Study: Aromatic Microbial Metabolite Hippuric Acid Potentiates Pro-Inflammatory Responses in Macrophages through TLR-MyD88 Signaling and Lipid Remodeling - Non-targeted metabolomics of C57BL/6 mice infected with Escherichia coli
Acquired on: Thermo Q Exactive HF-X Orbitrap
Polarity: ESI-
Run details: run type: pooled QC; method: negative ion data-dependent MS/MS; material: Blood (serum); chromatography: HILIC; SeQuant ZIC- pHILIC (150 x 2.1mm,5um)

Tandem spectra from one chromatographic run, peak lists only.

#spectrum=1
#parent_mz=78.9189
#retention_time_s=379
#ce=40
|mass/charge|Abundance|
|:-:|:-:|
|78.919|100|
|78.959|2|
|78.967|1|
$$$$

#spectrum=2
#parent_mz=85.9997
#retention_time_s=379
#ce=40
|mass/charge|Abundance|
|:-:|:-:|
|70.183|3|
|86.000|100|
$$$$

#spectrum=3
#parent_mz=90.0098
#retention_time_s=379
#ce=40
|mass/charge|Abundance|
|:-:|:-:|
|58.990|1|
|90.010|100|
$$$$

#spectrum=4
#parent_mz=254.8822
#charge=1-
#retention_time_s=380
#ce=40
|mass/charge|Abundance|
|:-:|:-:|
|61.988|4|
|78.919|7|
|80.917|100|
|230.020|4|
$$$$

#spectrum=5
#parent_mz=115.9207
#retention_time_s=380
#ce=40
|mass/charge|Abundance|
|:-:|:-:|
|64.023|3|
|84.934|3|
|99.926|39|
|115.921|100|
$$$$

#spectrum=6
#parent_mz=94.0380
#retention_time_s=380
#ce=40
|mass/charge|Abundance|
|:-:|:-:|
|66.035|3|
|76.970|24|
|83.421|2|
|89.296|2|
|94.038|100|
$$$$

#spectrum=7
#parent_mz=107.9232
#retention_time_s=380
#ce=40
|mass/charge|Abundance|
|:-:|:-:|
|61.514|6|
|76.272|6|
|82.703|6|
|98.255|7|
|99.926|100|
|104.151|6|
$$$$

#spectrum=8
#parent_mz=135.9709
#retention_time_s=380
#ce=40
|mass/charge|Abundance|
|:-:|:-:|
|75.953|13|
|109.942|100|
|135.971|68|
$$$$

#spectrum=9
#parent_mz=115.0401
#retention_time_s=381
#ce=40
|mass/charge|Abundance|
|:-:|:-:|
|51.710|4|
|54.749|4|
|58.499|5|
|68.861|4|
|78.348|4|
|85.465|5|
|97.931|100|
$$$$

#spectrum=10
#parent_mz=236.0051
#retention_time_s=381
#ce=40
|mass/charge|Abundance|
|:-:|:-:|
|61.988|100|
|80.917|8|
|97.027|3|
|98.997|3|
|151.026|8|
|177.091|3|
|191.850|10|
|206.127|4|
|209.861|5|
|220.148|3|
|221.151|34|
|228.263|5|
$$$$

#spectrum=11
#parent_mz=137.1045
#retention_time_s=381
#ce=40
|mass/charge|Abundance|
|:-:|:-:|
|56.405|4|
|59.273|5|
|79.705|5|
|94.849|4|
|122.502|5|
|137.105|100|
$$$$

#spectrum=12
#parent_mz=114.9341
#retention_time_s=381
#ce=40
|mass/charge|Abundance|
|:-:|:-:|
|61.477|2|
|94.363|2|
|97.931|35|
|110.173|1|
|114.934|100|
$$$$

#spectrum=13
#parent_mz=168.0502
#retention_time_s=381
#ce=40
|mass/charge|Abundance|
|:-:|:-:|
|52.048|2|
|57.062|2|
|68.995|2|
|78.918|4|
|79.957|2|
|81.953|68|
|81.961|11|
|82.960|3|
|124.076|2|
|153.007|12|
|168.049|100|
$$$$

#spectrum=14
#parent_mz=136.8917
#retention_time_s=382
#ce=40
|mass/charge|Abundance|
|:-:|:-:|
|65.001|7|
|88.946|5|
|136.892|100|
$$$$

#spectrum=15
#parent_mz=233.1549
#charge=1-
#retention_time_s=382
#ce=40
|mass/charge|Abundance|
|:-:|:-:|
|55.942|2|
|78.919|3|
|80.917|43|
|99.925|2|
|101.063|2|
|108.020|8|
|121.975|2|
|151.026|54|
|214.914|5|
|233.155|100|
$$$$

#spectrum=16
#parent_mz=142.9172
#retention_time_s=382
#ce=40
|mass/charge|Abundance|
|:-:|:-:|
|80.917|100|
|82.574|65|
|123.282|76|
$$$$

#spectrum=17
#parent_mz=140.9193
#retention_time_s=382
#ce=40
|mass/charge|Abundance|
|:-:|:-:|
|52.948|30|
|72.959|32|
|78.919|100|
|81.966|29|
$$$$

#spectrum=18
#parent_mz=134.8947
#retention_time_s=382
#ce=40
|mass/charge|Abundance|
|:-:|:-:|
|70.900|1|
|90.923|2|
|92.026|1|
|99.926|5|
|134.895|100|
$$$$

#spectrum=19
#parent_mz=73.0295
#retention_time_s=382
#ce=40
|mass/charge|Abundance|
|:-:|:-:|
|72.993|2|
|73.030|100|
$$$$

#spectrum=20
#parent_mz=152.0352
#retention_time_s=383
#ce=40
|mass/charge|Abundance|
|:-:|:-:|
|52.019|5|
|78.959|5|
|108.020|36|
|109.017|18|
|109.024|100|
|122.037|37|
|127.035|5|
|135.033|4|
|143.157|5|
$$$$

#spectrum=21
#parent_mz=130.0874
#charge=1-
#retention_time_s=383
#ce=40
|mass/charge|Abundance|
|:-:|:-:|
|69.413|5|
|69.998|5|
|118.907|5|
|130.087|100|
$$$$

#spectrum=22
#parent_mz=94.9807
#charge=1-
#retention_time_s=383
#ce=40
|mass/charge|Abundance|
|:-:|:-:|
|76.970|2|
|77.970|100|
|79.957|3|
|87.010|1|
$$$$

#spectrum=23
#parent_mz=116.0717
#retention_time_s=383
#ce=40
|mass/charge|Abundance|
|:-:|:-:|
|94.861|3|
|99.926|100|
|116.072|5|
$$$$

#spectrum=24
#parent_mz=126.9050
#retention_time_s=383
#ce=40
|mass/charge|Abundance|
|:-:|:-:|
|53.194|2|
|61.973|3|
|63.703|2|
|80.041|2|
|96.174|3|
|121.271|3|
|126.905|100|
$$$$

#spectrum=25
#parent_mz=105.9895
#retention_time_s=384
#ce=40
|mass/charge|Abundance|
|:-:|:-:|
|52.226|3|
|58.691|3|
|59.996|100|
|61.178|3|
|78.959|11|
|91.227|3|
|105.989|8|
$$$$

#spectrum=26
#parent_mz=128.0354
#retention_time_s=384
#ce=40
|mass/charge|Abundance|
|:-:|:-:|
|60.082|8|
|92.279|10|
|105.807|11|
|128.035|100|
$$$$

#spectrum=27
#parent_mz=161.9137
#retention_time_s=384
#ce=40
|mass/charge|Abundance|
|:-:|:-:|
|59.019|1|
|61.988|1|
|90.958|1|
|99.926|1|
|115.921|100|
|144.891|2|
|161.913|14|
$$$$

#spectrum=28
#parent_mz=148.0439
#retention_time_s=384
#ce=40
|mass/charge|Abundance|
|:-:|:-:|
|59.572|100|
|66.147|77|
$$$$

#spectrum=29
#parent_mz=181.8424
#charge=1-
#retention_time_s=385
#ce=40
|mass/charge|Abundance|
|:-:|:-:|
|80.917|5|
|94.122|1|
|100.926|28|
|181.842|100|
$$$$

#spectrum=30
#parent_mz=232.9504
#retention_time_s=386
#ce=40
|mass/charge|Abundance|
|:-:|:-:|
|69.877|3|
|78.919|4|
|80.917|89|
|108.020|11|
|119.948|3|
|151.026|100|
|188.855|3|
|214.914|15|
$$$$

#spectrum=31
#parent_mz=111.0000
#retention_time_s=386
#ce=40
|mass/charge|Abundance|
|:-:|:-:|
|65.999|52|
|83.014|13|
|111.000|100|
$$$$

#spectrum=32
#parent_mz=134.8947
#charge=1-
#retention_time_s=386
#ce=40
|mass/charge|Abundance|
|:-:|:-:|
|64.005|17|
|80.965|20|
|80.989|14|
|100.926|33|
|109.942|100|
$$$$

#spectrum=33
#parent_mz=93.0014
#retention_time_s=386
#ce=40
|mass/charge|Abundance|
|:-:|:-:|
|65.040|100|
|74.991|39|
|76.988|27|
$$$$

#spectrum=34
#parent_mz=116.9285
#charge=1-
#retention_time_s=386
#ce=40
|mass/charge|Abundance|
|:-:|:-:|
|100.926|100|
$$$$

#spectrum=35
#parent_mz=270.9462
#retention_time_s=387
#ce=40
|mass/charge|Abundance|
|:-:|:-:|
|78.919|100|
|114.934|17|
|151.040|1|
|270.947|2|
$$$$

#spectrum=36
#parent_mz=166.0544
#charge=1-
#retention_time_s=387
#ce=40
|mass/charge|Abundance|
|:-:|:-:|
|68.996|98|
|72.007|2|
|79.957|100|
|80.957|12|
|80.965|6|
|151.006|2|
$$$$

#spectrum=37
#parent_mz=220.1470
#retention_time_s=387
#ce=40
|mass/charge|Abundance|
|:-:|:-:|
|50.056|1|
|55.036|1|
|55.044|1|
|55.047|1|
|75.009|2|
|80.975|2|
|116.928|2|
|148.053|7|
|205.103|2|
|205.124|26|
|220.147|100|
$$$$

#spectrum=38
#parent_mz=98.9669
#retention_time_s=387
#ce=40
|mass/charge|Abundance|
|:-:|:-:|
|51.048|85|
|57.034|100|
|90.008|100|
$$$$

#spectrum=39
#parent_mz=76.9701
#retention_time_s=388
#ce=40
|mass/charge|Abundance|
|:-:|:-:|
|59.967|2|
|59.985|1|
|76.970|100|
$$$$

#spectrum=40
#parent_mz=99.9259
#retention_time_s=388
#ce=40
|mass/charge|Abundance|
|:-:|:-:|
|50.247|2|
|58.030|5|
|69.395|3|
|77.351|2|
|95.488|3|
|99.926|100|
$$$$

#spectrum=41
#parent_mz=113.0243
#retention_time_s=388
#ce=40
|mass/charge|Abundance|
|:-:|:-:|
|56.630|3|
|62.579|4|
|63.243|4|
|68.996|100|
|82.177|4|
|113.024|4|
$$$$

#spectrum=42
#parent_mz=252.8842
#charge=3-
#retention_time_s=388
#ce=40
|mass/charge|Abundance|
|:-:|:-:|
|61.988|5|
|66.499|2|
|78.458|2|
|78.919|100|
|78.959|16|
|94.030|6|
|96.970|2|
|124.040|5|
|128.236|2|
|150.019|5|
|151.027|5|
|157.106|2|
|164.905|7|
|178.884|7|
|179.892|10|
|180.900|5|
|196.896|14|
|204.899|2|
|207.055|2|
|234.916|3|
|395.778|2|
|612.673|3|
|747.992|2|
$$$$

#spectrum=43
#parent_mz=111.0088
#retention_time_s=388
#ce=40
|mass/charge|Abundance|
|:-:|:-:|
|53.071|12|
|65.998|100|
|83.014|24|
$$$$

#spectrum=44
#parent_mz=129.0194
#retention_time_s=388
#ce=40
|mass/charge|Abundance|
|:-:|:-:|
|60.271|100|
$$$$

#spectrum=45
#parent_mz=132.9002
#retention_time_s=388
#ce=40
|mass/charge|Abundance|
|:-:|:-:|
|97.931|5|
|115.921|3|
|132.900|100|
$$$$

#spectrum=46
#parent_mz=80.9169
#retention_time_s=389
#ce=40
|mass/charge|Abundance|
|:-:|:-:|
|80.917|100|
|80.965|2|
$$$$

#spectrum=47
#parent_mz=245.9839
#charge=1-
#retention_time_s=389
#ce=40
|mass/charge|Abundance|
|:-:|:-:|
|64.059|11|
|79.957|27|
|80.917|39|
|99.926|55|
|115.921|15|
|116.929|22|
|166.054|81|
|196.065|100|
|245.984|87|
$$$$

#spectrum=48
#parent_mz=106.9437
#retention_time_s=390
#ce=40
|mass/charge|Abundance|
|:-:|:-:|
|83.116|20|
|103.920|100|
|106.944|33|
$$$$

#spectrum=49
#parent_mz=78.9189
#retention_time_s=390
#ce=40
|mass/charge|Abundance|
|:-:|:-:|
|78.919|100|
|78.959|4|
|78.967|1|
$$$$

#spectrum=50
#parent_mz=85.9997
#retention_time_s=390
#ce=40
|mass/charge|Abundance|
|:-:|:-:|
|62.409|3|
|70.692|3|
|80.075|3|
|86.000|100|
$$$$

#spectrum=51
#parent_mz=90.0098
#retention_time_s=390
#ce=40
|mass/charge|Abundance|
|:-:|:-:|
|57.087|1|
|90.010|100|
$$$$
